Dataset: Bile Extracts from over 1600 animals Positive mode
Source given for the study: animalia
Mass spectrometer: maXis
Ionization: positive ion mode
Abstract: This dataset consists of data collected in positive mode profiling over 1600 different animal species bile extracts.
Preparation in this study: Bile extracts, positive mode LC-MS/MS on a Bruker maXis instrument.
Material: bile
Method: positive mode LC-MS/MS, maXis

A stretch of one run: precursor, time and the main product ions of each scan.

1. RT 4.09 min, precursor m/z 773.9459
517.3030 3
516.2977 11
500.2906 3
499.2916 9
498.2867 28
482.2785 4
481.2794 13
480.2767 44
465.2673 2
464.2675 9
463.2692 30
462.2658 100
338.2534 4
337.2514 16
319.2411 3

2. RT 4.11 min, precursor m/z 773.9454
517.3007 3
516.2981 11
500.2880 3
499.2899 9
498.2868 29
482.2763 4
481.2798 13
480.2756 44
464.2670 8
463.2691 30
462.2653 100
338.2533 4
337.2511 15
319.2405 3

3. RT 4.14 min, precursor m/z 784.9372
540.2816 10
539.2841 30
538.2800 100
521.2748 7
520.2690 25
516.2958 7
502.2610 12
499.2880 6
498.2868 24
484.2458 4
481.2786 11
480.2764 34
464.2708 8
463.2684 28
462.2653 89
413.2686 8
395.2571 6
337.2491 15

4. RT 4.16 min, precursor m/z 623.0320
623.0310 100
558.0169 30
541.0078 12
540.0071 100
478.9887 5
477.9889 39
475.9924 22
457.9857 6
455.9856 17
415.9725 12
413.9768 14
393.9704 20
353.9589 4
351.9575 8
331.9542 10
290.9291 4
289.9411 7
287.9428 5

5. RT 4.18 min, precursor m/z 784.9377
540.2825 10
539.2853 32
538.2805 100
521.2715 6
520.2694 23
516.3005 6
502.2566 11
499.2898 7
498.2853 19
484.2533 4
481.2816 11
480.2773 35
464.2722 8
463.2691 26
462.2654 96
413.2661 10
395.2539 5
337.2538 15

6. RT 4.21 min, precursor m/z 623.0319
623.0322 91
558.0162 31
541.0096 10
540.0051 100
478.9864 5
477.9863 36
475.9938 21
457.9814 7
455.9857 19
415.9731 13
413.9758 13
393.9688 22
353.9553 6
351.9566 7
331.9540 11
290.9267 5
289.9420 7
287.9458 4

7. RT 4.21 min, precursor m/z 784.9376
540.2781 8
539.2860 28
538.2811 100
521.2777 8
520.2693 21
516.2936 7
502.2577 11
499.2935 7
498.2883 19
484.2412 5
481.2804 12
480.2772 35
464.2625 6
463.2696 25
462.2660 93
413.2642 7
395.2526 5
337.2516 17

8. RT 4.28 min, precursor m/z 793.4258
560.2631 19
554.2487 10
540.2685 6
539.2834 12
538.2835 83
538.1967 10
520.2709 21
516.2986 9
502.2546 10
500.2139 10
499.2911 7
498.2850 19
481.2823 10
480.2789 42
464.2663 9
463.2700 40
462.2667 100
337.2521 18

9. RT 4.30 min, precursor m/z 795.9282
561.2633 23
560.2656 80
542.2493 19
538.2832 37
520.2722 23
517.3024 39
516.3002 100
516.2352 17
498.2928 22
481.2851 11
480.2774 48
464.2686 18
463.2710 33
462.2660 97
450.2733 15
413.2631 12
355.2663 13
337.2548 21

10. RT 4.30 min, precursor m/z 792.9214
679.2591 13
561.2701 14
560.2650 58
542.2493 11
538.2742 26
520.2698 9
518.2972 9
517.3018 31
516.3022 100
498.2856 34
481.2632 16
480.2784 50
463.2705 30
462.2641 86
462.1945 14
450.2653 23
413.2658 15
337.2465 14

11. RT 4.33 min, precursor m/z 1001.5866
518.2820 7
517.2997 28
516.2975 100
500.2882 3
499.2924 7
498.2896 21
486.2870 5
481.2796 13
480.2758 26
464.2662 4
463.2718 13
462.2666 47
452.2672 3
451.2614 5
450.2679 23
450.2204 8
355.2618 5
337.2483 6

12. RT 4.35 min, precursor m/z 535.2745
520.2675 6
502.2574 8
484.2494 6
480.2824 3
472.2526 3
463.2611 4
462.2644 12
454.2924 2
450.2639 4
414.2702 8
413.2649 100
395.2547 18
337.2526 5
148.0032 19
126.0218 2

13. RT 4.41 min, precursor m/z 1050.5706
928.5618 4
540.2812 3
539.2849 20
538.2799 100
518.2963 5
517.3022 17
516.2975 55
498.2889 6
480.2784 5
462.2668 6
414.2692 3
413.2626 16

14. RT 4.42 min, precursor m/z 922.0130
922.0179 100
789.9502 4
677.9814 5
518.2613 3
516.2862 6
500.2890 3
498.2986 4
480.2716 9
462.2716 17
450.2807 6
352.1162 4
338.2484 5
337.2565 5
282.1335 3
209.1350 3

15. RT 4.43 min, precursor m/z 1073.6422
679.2694 5
561.2649 7
560.2603 27
554.2539 5
539.2842 6
538.2847 22
518.3010 10
517.3030 31
516.2979 100
499.2901 6
498.2873 26
481.2817 10
480.2763 29
463.2693 14
462.2664 48
450.2647 10
413.2668 17
337.2531 7

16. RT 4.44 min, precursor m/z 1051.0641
928.5621 4
560.2640 2
540.2856 4
539.2856 21
538.2800 90
519.3026 3
518.3026 10
517.3030 31
516.2988 100
499.2893 4
498.2910 11
481.2818 4
480.2771 10
463.2664 4
462.2664 11
450.2627 3
414.2643 3
413.2655 15

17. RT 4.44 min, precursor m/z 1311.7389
1069.5347 6
1054.5806 6
1053.5774 8
1053.5289 8
1033.5909 3
1032.5839 5
1031.5872 8
539.2900 5
538.2807 22
519.2827 4
518.3022 11
517.3003 40
516.2996 100
516.1937 5
498.2831 5
480.2709 3
463.2733 3
462.2629 4

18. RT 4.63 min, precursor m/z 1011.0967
1000.6102 7
999.6019 12
524.2867 10
523.2877 28
522.2855 100
516.2952 13
504.2781 7
502.3049 7
501.3076 20
500.3034 73
498.2862 5
483.2933 11
482.2940 34
480.2784 4
466.2831 8
465.2849 23
464.2826 75
462.2673 4

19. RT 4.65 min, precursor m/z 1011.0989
1000.6075 8
999.6007 11
524.2863 8
523.2880 30
522.2845 100
516.2986 11
504.2790 6
502.3084 8
501.3052 20
500.3027 67
498.2870 5
484.2940 4
483.2953 10
482.2926 42
466.2817 7
465.2835 21
464.2828 72
462.2691 4

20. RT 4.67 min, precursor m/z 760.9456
524.2855 7
523.2872 23
522.2858 83
506.2692 2
505.2766 9
504.2735 28
501.3076 3
500.3017 13
486.2632 10
483.2941 4
482.2920 16
466.2853 8
465.2843 29
464.2809 100
398.2744 3
397.2711 8
339.2679 5
148.0033 3

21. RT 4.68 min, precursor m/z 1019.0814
999.6053 6
544.2615 5
524.2908 6
523.2889 28
522.2842 100
517.3037 8
516.3012 19
504.2747 9
501.3089 13
500.3032 40
498.2881 7
483.2922 8
482.2920 23
480.2722 5
466.2801 5
465.2874 17
464.2806 49
462.2634 8

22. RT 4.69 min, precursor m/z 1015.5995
524.2871 8
523.2892 16
522.2857 40
517.2980 5
516.2991 18
505.2806 5
504.2762 15
501.3016 9
500.3039 20
498.2859 6
483.2968 8
482.2919 24
480.2793 11
466.2856 13
465.2845 35
464.2808 100
463.2702 6
462.2678 20

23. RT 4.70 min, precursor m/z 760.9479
524.2838 6
523.2889 25
522.2849 81
505.2773 8
504.2752 28
501.3077 4
500.3039 13
487.2636 2
486.2616 9
483.2960 5
482.2934 16
466.2853 8
465.2820 29
464.2829 100
398.2737 3
397.2736 9
339.2637 7
148.0034 2

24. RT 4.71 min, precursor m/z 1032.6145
965.5012 2
544.2632 4
523.2875 3
522.2880 9
504.2782 3
502.3042 3
501.3081 9
500.3029 28
484.2934 3
483.2956 8
482.2907 25
466.2845 8
465.2839 30
464.2813 100
417.3317 3
339.2717 3

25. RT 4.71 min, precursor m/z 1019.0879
999.6083 5
524.2856 6
523.2892 27
522.2855 100
517.2981 6
516.2969 16
504.2710 8
502.3084 7
501.3059 13
500.3026 50
498.2855 6
483.2987 10
482.2907 25
480.2756 8
466.2751 6
465.2849 16
464.2813 55
462.2708 7

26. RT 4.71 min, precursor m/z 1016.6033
999.6097 8
523.2914 11
522.2853 66
517.2999 14
516.2973 40
502.3021 13
501.3081 32
500.3036 88
499.2937 7
498.2871 15
484.2899 7
483.2928 14
482.2923 53
480.2741 17
466.2849 9
465.2859 33
464.2832 100
462.2610 13

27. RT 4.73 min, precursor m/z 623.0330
623.0317 96
559.0215 5
558.0192 34
541.0102 11
540.0063 100
478.9921 5
477.9882 41
475.9949 24
457.9834 7
455.9869 21
415.9703 14
413.9756 15
395.9649 5
393.9704 22
353.9545 5
351.9599 9
331.9536 13
289.9416 8

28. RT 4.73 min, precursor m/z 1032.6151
544.2703 2
523.2892 2
522.2847 5
502.3066 3
501.3038 8
500.3029 31
484.2932 3
483.2946 8
482.2923 25
466.2841 8
465.2845 30
464.2817 100
339.2691 3

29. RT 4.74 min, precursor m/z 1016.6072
523.2858 5
522.2847 30
516.2966 10
504.2738 9
502.3083 3
501.3075 8
500.3019 24
498.2917 4
486.2696 4
483.2934 7
482.2915 24
480.2747 9
466.2837 10
465.2863 28
464.2809 100
463.2690 5
462.2678 16
397.2749 4

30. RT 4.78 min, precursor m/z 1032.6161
952.6577 2
502.3008 5
501.3088 9
500.3032 31
484.2914 2
483.2942 8
482.2937 28
466.2820 9
465.2872 30
464.2812 100
417.3378 3
399.3260 3
339.2667 3

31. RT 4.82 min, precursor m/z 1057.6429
559.3522 3
558.3439 7
541.3403 5
540.3344 17
524.3225 6
523.3273 17
522.3237 53
507.3200 2
506.3136 9
505.3164 30
504.3133 100
502.2984 4
500.3055 4
482.2929 4
465.2827 6
464.2831 18
379.2976 4

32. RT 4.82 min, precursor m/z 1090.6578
596.2914 2
580.3276 5
559.3475 4
558.3436 13
542.3362 3
541.3376 10
540.3320 27
524.3199 6
523.3265 18
522.3229 62
507.3122 2
506.3147 9
505.3154 32
504.3122 100
502.2967 5
464.2838 2
379.2999 6

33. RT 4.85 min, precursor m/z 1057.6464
558.3441 6
541.3367 6
540.3320 17
524.3248 5
523.3263 16
522.3237 57
520.3127 3
507.3131 2
506.3163 9
505.3175 34
504.3130 100
503.3031 2
502.2974 9
500.3036 3
482.2957 3
465.2863 6
464.2824 16
379.2979 5

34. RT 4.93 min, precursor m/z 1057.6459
580.3326 3
558.3505 5
541.3295 4
540.3333 14
524.3135 4
523.3262 19
522.3239 49
520.3199 2
507.3203 2
506.3074 8
505.3164 37
504.3144 100
502.2968 4
482.2910 4
465.2861 5
464.2840 21
379.2959 6
126.0199 2

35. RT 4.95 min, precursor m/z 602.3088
602.3097 100
600.2910 10
600.2392 3
599.3030 2
596.2927 3
568.3186 1
567.2935 2
566.2974 3
564.2894 1
548.3394 2
546.2759 1
504.3015 1
397.3028 1
379.2860 1
267.2121 1
253.1922 1
185.1346 1
149.1298 1

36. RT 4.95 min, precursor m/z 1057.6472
581.3300 4
580.3318 8
558.3377 6
544.2635 4
541.3242 6
540.3344 11
540.2744 5
524.3323 5
523.3278 18
522.3222 55
522.2197 5
506.3209 10
505.3102 23
504.3116 100
502.3018 8
482.2799 5
465.2816 4
464.2824 21

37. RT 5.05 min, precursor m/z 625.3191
625.3193 100
623.0334 19
622.0290 50
579.3182 1
568.3192 2
567.3133 5
558.0159 3
541.0090 3
540.0059 8
478.9906 1
477.9874 4
475.9936 2
455.9875 2
415.9698 2
413.9775 2
393.9665 3
331.9535 2
287.9467 1

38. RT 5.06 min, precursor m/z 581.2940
581.2922 100
563.3085 2
562.2996 2
545.2927 3
544.3058 7
544.2402 1
539.2545 2
538.2420 2
535.2817 2
528.2938 2
527.2997 8
526.2974 19
524.2855 2
523.2925 5
401.2810 2
400.2981 2
317.1374 5
148.0027 27

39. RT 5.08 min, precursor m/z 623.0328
623.0319 100
558.0167 34
540.9966 10
540.0052 98
478.9985 7
477.9881 48
475.9911 27
457.9870 8
455.9859 20
415.9698 15
413.9770 16
393.9711 23
373.9615 6
351.9558 6
331.9535 15
329.9597 6
289.9428 6
269.9370 6

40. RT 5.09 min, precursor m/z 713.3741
713.3721 100
656.3717 1
655.3707 2
602.3316 1
596.1766 1
590.3234 1
563.3342 1
536.7670 1
494.2116 1
355.2500 1
325.1740 1
263.2022 1
261.1498 1
244.1895 1
149.0189 1
148.0114 1
147.0876 1
103.0302 1

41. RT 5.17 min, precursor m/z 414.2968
414.2939 100
412.2578 20
411.2191 6
305.1627 4
289.2365 3
277.1937 6
242.1901 4
219.1749 4
215.1769 5
201.1696 4
171.1157 4
159.1188 5
159.0839 5
147.1177 7
145.1056 4
144.9955 4
143.0835 4
123.0980 4

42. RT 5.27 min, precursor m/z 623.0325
623.0324 86
558.0165 31
541.0074 12
540.0052 100
478.9895 6
477.9894 36
475.9949 23
455.9872 21
415.9723 15
413.9763 16
393.9701 20
373.9571 6
351.9606 7
331.9517 11
329.9558 7
289.9402 8
287.9502 5
269.9385 5

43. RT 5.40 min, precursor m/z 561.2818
561.2797 100
559.2716 2
546.3232 2
544.3323 1
544.3084 1
529.3100 2
528.3094 19
528.2201 2
527.2933 2
526.2913 3
504.3127 2
459.3352 3
441.3300 3
213.1669 1
160.9464 3
148.0032 14
144.9284 2
142.9380 47

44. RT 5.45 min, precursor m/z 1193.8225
805.5509 5
804.5473 20
803.5428 37
415.2705 4
414.2679 26
413.2648 100

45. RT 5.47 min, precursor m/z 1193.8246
805.5519 4
804.5458 14
803.5432 25
415.2727 5
414.2682 29
413.2647 100

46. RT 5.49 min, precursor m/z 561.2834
561.2839 100
529.3197 2
528.3258 6
528.2806 5
504.3096 3
459.3564 2
442.3507 2
441.3372 5
413.2719 2
379.3011 5
281.2122 2
215.1756 3
161.1320 2
148.0051 16
146.1116 2
144.9337 3
142.9378 52
126.0225 4

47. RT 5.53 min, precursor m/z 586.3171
586.3149 100
584.3075 3
568.3165 2
566.2878 2
532.3463 4
532.3050 2
532.2627 2
413.2603 2
407.3342 2
318.1711 2
278.1465 3
255.2155 2
253.1881 2
227.1590 2
213.1584 2
199.1493 2
147.9980 2
126.0218 3

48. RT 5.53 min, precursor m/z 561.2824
561.2812 33
547.3398 3
546.3175 8
529.3188 12
528.3129 100
526.2957 3
507.3260 4
506.3275 13
506.2774 3
505.3173 3
504.3018 4
418.1989 4
402.3008 3
379.2934 4
215.1728 3
148.0030 60
142.9371 19
126.0171 5

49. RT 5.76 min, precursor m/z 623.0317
623.0313 85
558.0156 30
541.0090 12
540.0064 100
478.9899 9
477.9902 32
475.9949 24
457.9823 6
455.9875 24
415.9778 15
413.9735 15
393.9743 20
373.9651 6
351.9629 10
331.9547 11
309.9535 5
289.9455 9
287.9511 6

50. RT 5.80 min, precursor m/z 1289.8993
869.6019 3
868.5991 10
867.5950 19
447.2978 4
446.2943 27
445.2907 100

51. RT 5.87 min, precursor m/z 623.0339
623.0317 100
558.0136 33
541.0149 13
540.0061 99
478.9732 6
477.9886 44
475.9956 26
457.9835 9
455.9851 19
415.9720 17
413.9742 12
395.9633 5
393.9686 28
353.9521 5
351.9595 11
349.9641 5
331.9504 15
289.9418 8

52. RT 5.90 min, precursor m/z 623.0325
623.0316 89
558.0143 21
541.0049 10
540.0064 100
478.9644 4
477.9880 37
475.9905 21
455.9879 18
415.9729 15
413.9740 18
393.9677 20
373.9510 5
371.9702 5
353.9560 7
351.9630 8
331.9537 8
290.9262 4
289.9389 6

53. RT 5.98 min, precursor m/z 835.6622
530.0994 7
529.6028 11
527.0714 5
519.0855 11
518.5917 33
518.0931 49
510.5945 9
510.0946 24
509.5854 67
509.0863 100
412.3305 5
411.3193 14
373.0711 30
365.0725 5
364.0622 37
355.0424 6
346.0457 6
327.0752 6

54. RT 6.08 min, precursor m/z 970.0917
645.0156 10
644.0339 26
643.9972 29
643.9470 9
560.2702 6
544.3473 8
486.2949 6
459.2425 9
368.0803 5
367.0713 10
351.0348 7
350.0591 27
349.0590 100
348.9866 9

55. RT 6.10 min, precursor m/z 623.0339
623.0335 90
559.0193 7
558.0142 33
541.0052 13
540.0059 100
477.9918 39
475.9987 22
455.9895 26
415.9738 18
413.9789 16
393.9717 29
373.9627 7
351.9590 11
331.9547 15
329.9598 7
299.1226 15
289.9444 8
269.9408 7

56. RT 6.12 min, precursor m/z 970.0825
860.4681 4
645.9830 4
644.9722 5
643.9949 29
643.8670 4
587.2969 4
564.9666 4
560.2734 7
471.3440 4
390.0938 6
367.0450 4
351.0699 4
350.0663 34
349.0540 100
348.9571 4
293.1217 5
263.9508 5
131.0751 4

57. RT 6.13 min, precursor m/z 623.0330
623.0328 86
558.0167 39
541.0101 10
540.0061 100
477.9869 45
475.9919 21
457.9815 10
455.9847 20
415.9703 13
413.9776 17
393.9714 25
353.9539 7
351.9614 11
349.0650 6
333.9516 6
331.9541 10
299.1230 24
289.9449 10

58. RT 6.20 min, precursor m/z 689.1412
382.0914 3
381.0927 5
367.0690 4
366.1453 14
365.1347 51
365.0468 4
364.0745 25
364.0061 3
363.0734 100
351.2490 6
351.0512 3
350.0602 15
349.0590 81
341.0990 3
327.0703 4
226.9418 6
184.0761 7
135.0065 3

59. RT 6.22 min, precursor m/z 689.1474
390.0809 4
381.0915 7
368.0781 5
366.1316 9
366.0777 4
365.3095 4
365.1381 41
365.0637 8
364.0728 15
363.1973 5
363.0783 100
351.2024 4
350.0560 12
349.2317 7
349.1928 4
349.0596 67
349.0076 8
226.9506 3

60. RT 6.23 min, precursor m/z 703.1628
645.0212 5
644.0079 9
601.9561 6
584.2820 6
380.3458 6
377.2409 5
366.1403 14
365.1341 97
365.0781 11
364.0747 9
363.2356 7
363.0728 100
341.0963 6
304.9395 6
229.1466 6
184.0743 92
184.0528 19

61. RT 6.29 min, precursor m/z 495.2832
493.3396 7
435.1077 6
433.3123 9
432.2893 32
431.2874 100
381.2962 6
374.2411 7
245.1480 5
184.0672 21
184.0428 8
177.1656 8
177.0690 5
167.0369 9
159.1036 7

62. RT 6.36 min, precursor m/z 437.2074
427.0697 20
409.1920 27
389.0189 11
371.1411 10
371.0047 15
354.1277 11
353.1275 33
320.0702 11
315.0768 40
301.1412 15
298.0660 13
297.0633 100
283.0829 11
271.0846 25
259.0126 18
241.0033 31
195.0127 27
149.0223 14

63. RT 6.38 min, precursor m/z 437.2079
427.0553 22
409.1918 26
389.0127 10
371.0029 17
353.1259 41
315.0743 25
301.1384 13
298.0609 12
297.0634 100
297.0103 11
283.0759 8
271.0844 30
259.0128 14
253.0704 9
241.0022 30
223.0384 11
215.0201 7
195.0121 8

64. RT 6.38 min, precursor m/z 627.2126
624.0321 4
350.0667 3
349.0599 13
349.0014 3
303.1442 3
302.1447 17
301.1397 100

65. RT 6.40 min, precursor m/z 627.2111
624.0432 3
349.0602 13
303.1401 2
302.1443 21
301.1409 100

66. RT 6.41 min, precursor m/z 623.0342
623.0310 100
559.0184 7
558.0210 37
541.0103 13
540.0036 94
477.9889 39
475.9935 25
457.9836 8
455.9878 22
415.9742 15
413.9759 17
393.9712 22
353.9570 6
351.9614 10
331.9526 12
327.0754 6
301.1390 30
247.9272 6

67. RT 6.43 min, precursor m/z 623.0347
623.0324 88
558.0151 34
541.0084 14
540.0082 100
477.9893 40
475.9923 24
457.9835 9
455.9892 19
415.9726 15
413.9735 12
393.9686 23
373.9638 6
351.9571 8
331.9567 13
327.0718 7
301.1400 34
289.9458 6
287.9517 6

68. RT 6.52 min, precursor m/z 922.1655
789.9944 2
644.0094 7
473.2681 2
362.9055 2
342.1707 2
310.9313 3
302.1445 19
301.2006 2
301.1415 100
270.9835 3
227.9498 2
222.8833 2
183.9802 2

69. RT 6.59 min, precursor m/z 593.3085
334.1712 2
333.1718 2
317.1692 4
316.1604 21
315.1545 100
315.0829 4
302.1441 9
301.1397 57
245.0780 6
191.1052 3
175.0785 2
151.0735 5

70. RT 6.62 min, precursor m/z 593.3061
549.2718 2
450.3281 2
317.1909 2
317.1512 3
317.1140 2
316.1612 19
315.1553 100
315.0926 4
302.1456 7
301.1362 35
260.0941 2
245.0793 7
245.0451 2
217.0657 2
176.0691 2
151.0787 4
107.0850 2

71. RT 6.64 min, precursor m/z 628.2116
455.3644 4
351.2522 4
351.2249 2
350.0764 2
350.0467 2
349.2390 3
349.0583 13
349.0005 2
303.1570 3
302.1459 15
301.1387 100
295.1841 2
184.0820 2
158.9598 2
142.9345 2

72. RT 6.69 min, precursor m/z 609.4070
498.3500 6
301.1392 8
247.0910 8
217.0817 13
205.1347 5
205.1133 8
200.9551 12
192.1113 6
191.1043 32
191.0689 5
184.0647 5
177.0951 13
175.0750 26
165.0885 6
152.0795 25
151.0737 100
141.0179 5
111.1080 6

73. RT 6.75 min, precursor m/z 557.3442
463.2270 5
463.1873 3
303.1378 3
302.1415 18
301.1389 100
301.0780 6
280.2018 12
279.1934 55
279.1189 3
198.9436 2
185.0675 2

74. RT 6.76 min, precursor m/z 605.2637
602.3082 11
510.0730 5
351.2773 5
349.0609 19
349.0285 13
345.2208 5
331.2262 5
320.1165 6
280.1955 9
279.1909 100
279.1031 8
267.9898 6
200.9467 5
184.0687 9
165.0890 15
